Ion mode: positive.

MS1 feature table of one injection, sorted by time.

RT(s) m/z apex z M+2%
164 516.306 7.6e3 2 -
164 526.768 7.0e3 - -
164 526.518 6.1e3 2 -
164 591.809 4.2e3 2 -
165 413.882 1.3e4 3 -
165 556.295 1.2e4 3 -
165 394.873 7.1e3 3 -
165 447.565 1.9e4 3 -
165 456.684 1.6e4 2 -
165 874.412 1.5e4 1 -
165 670.844 8.5e3 2 -
165 620.319 6.5e3 2 -
165 557.266 4.6e3 - -
165 460.214 4.4e3 3 -
165 432.279 2.5e4 1 -
165 437.236 1.6e4 - -
165 538.781 6.8e3 2 -
165 415.252 6.1e3 - -
165 538.530 5.8e3 2 -
165 618.557 4.4e3 2 -
165 437.712 4.4e3 - -
166 599.389 2.9e4 1 -
166 263.138 1.1e4 - -
166 300.198 8.8e3 2 -
166 231.907 5.1e3 - -
166 343.130 1.8e4 1 -
166 525.866 1.3e4 - -
166 526.065 9.6e3 - -
166 525.668 9.1e3 - -
166 257.979 8.9e3 1 -
166 272.933 8.5e3 - -
166 657.079 8.1e3 2 -
166 657.331 8.0e3 - -
166 656.833 6.1e3 - -
167 526.270 5.5e3 - -
167 507.936 4.8e3 3 -
167 456.485 4.4e3 - -
167 502.265 4.3e4 3 -
167 397.226 3.6e4 2 -
167 752.890 1.6e4 2 -
167 514.911 8.5e3 3 -
167 456.235 6.1e3 - -
167 356.683 6.0e3 2 -
167 416.200 6.0e3 - -
167 793.443 4.9e3 1 -
167 663.884 1.5e4 2 -
167 479.726 5.0e3 2 -
167 632.788 4.3e3 2 -
167 442.927 2.2e4 3 -
167 656.607 6.9e3 - -
167 455.576 5.1e3 3 -
167 656.354 4.8e3 2 -
167 882.570 4.3e3 1 -
168 420.763 9.0e3 2 -
168 487.266 4.4e3 2 -
168 609.299 5.8e3 1 -
168 509.765 4.2e3 2 -
168 462.254 2.4e4 - -
168 447.599 8.3e3 3 -
168 609.293 6.1e3 1 -
168 670.894 5.6e3 2 -
168 250.605 5.4e3 - -
169 325.187 4.4e3 2 -
170 513.302 2.0e4 - -
170 683.728 1.0e4 3 -
170 521.781 9.1e3 2 -
170 410.841 7.3e3 - -
170 411.041 5.5e3 - -
170 513.802 5.4e3 - -
170 513.051 1.6e4 1 -
170 410.641 7.0e3 - -
170 537.239 6.5e3 2 -
170 446.730 5.3e3 2 -
170 358.496 4.8e3 3 -
170 498.945 2.6e4 3 -
170 476.305 2.0e4 1 -
170 747.911 1.7e4 2 -
170 576.624 1.6e4 3 -
170 481.260 1.0e4 1 -
170 511.591 7.6e3 3 -
170 601.792 4.3e3 2 -
171 585.811 1.8e4 2 -
171 624.792 7.4e3 - -
171 682.366 5.7e3 2 -
171 416.258 5.1e3 3 -
171 584.688 4.4e3 2 -
171 612.333 6.4e3 3 -
171 674.336 6.0e3 1 -
171 595.782 4.8e3 - -
171 645.314 9.9e3 2 -
172 513.946 9.7e3 - -
172 257.975 7.7e3 - -
172 454.248 5.5e3 3 -
172 394.197 1.0e4 - -
172 590.304 7.4e3 2 -
172 623.819 6.4e3 2 -
172 493.913 6.2e3 3 -
172 730.080 4.6e3 3 -
172 554.265 1.1e4 3 -
172 514.255 4.2e3 3 -
172 501.605 2.8e4 3 -
172 565.313 1.4e4 2 -
172 469.750 1.1e4 - -
172 469.501 1.1e4 2 -
172 751.899 9.8e3 2 -
172 527.596 6.3e3 3 -
172 625.664 5.9e3 3 -
173 393.200 4.5e4 2 -
173 393.452 3.9e4 - -
173 523.932 2.6e4 3 -
173 436.664 7.6e3 2 -
173 393.956 6.3e3 - -
173 785.391 5.8e3 2 -
173 536.581 4.6e3 3 -
173 257.979 8.5e3 - -
173 452.277 6.3e3 2 -
173 539.776 5.2e3 2 -
173 698.364 4.8e3 1 -
173 508.310 4.8e3 2 -
173 497.730 4.5e3 2 -
173 516.311 4.2e3 - -
173 416.247 1.1e4 2 -
173 562.959 6.1e3 3 -
173 516.700 5.7e3 2 -
173 360.187 5.7e3 3 -
174 742.870 5.9e3 1 -
174 641.029 4.4e3 3 -
174 525.286 7.2e3 1 -
175 520.331 1.5e4 - -
175 602.297 4.2e3 - -
175 460.274 4.8e3 - -
175 494.276 1.2e4 2 -
175 329.854 7.1e3 3 -
175 215.092 4.8e3 - -
176 572.814 1.6e4 2 -
176 583.801 7.7e3 2 -
176 591.789 6.8e3 2 -
176 394.860 5.8e3 3 -
176 408.739 4.8e3 2 -
176 627.674 3.6e4 3 -
176 471.757 1.4e4 - -
176 480.744 7.7e3 - -
176 640.323 7.1e3 3 -
176 480.494 7.0e3 2 -
176 603.997 6.2e3 3 -
176 118.064 5.1e3 - -
176 483.762 4.5e3 2 -
176 564.320 3.0e4 2 -
176 471.762 1.3e4 - -
176 562.289 8.0e3 3 -
176 257.975 7.7e3 - -
176 421.968 5.9e3 - -
176 422.221 5.3e3 - -
176 419.718 4.7e3 - -
176 618.339 4.5e3 - -
177 528.790 1.6e4 2 -
177 474.977 9.4e3 2 -
177 475.227 8.5e3 - -
177 632.963 8.3e3 3 -
177 610.841 7.7e3 2 -
177 495.218 7.3e3 3 -
177 371.667 7.1e3 2 -
177 514.802 5.0e3 - -
177 599.842 3.5e4 2 -
177 554.066 8.3e3 - -
177 553.815 6.0e3 2 -
177 371.917 5.6e3 - -
177 579.920 4.9e3 3 -
177 643.325 4.5e3 3 -
178 400.238 9.1e3 3 -
178 571.329 8.0e3 2 -
178 448.211 7.5e3 3 -
178 412.877 5.7e3 3 -
178 803.321 1.2e4 2 -
178 272.936 8.6e3 - -
178 499.891 6.6e3 3 -
178 375.171 5.3e3 2 -
178 548.537 5.0e3 3 -
178 375.422 5.0e3 - -
178 564.358 1.2e4 1 -
178 606.844 9.6e3 2 -
178 569.313 5.0e3 - -
179 531.735 4.8e3 2 -
179 522.203 5.9e3 2 -
179 239.966 9.7e3 1 -
179 441.295 8.9e3 2 -
179 304.486 4.6e3 3 -
179 917.444 4.5e3 2 -
179 374.230 4.3e3 - -
180 459.228 4.2e4 2 -
180 459.482 3.9e4 - -
180 437.252 3.2e4 2 -
180 611.968 2.0e4 3 -
180 468.714 6.5e3 - -
180 468.967 5.5e3 - -
180 456.224 5.1e3 2 -
180 459.982 8.0e3 - -
180 183.184 6.4e3 - -
180 436.753 1.4e4 - -
180 553.297 1.2e4 2 -
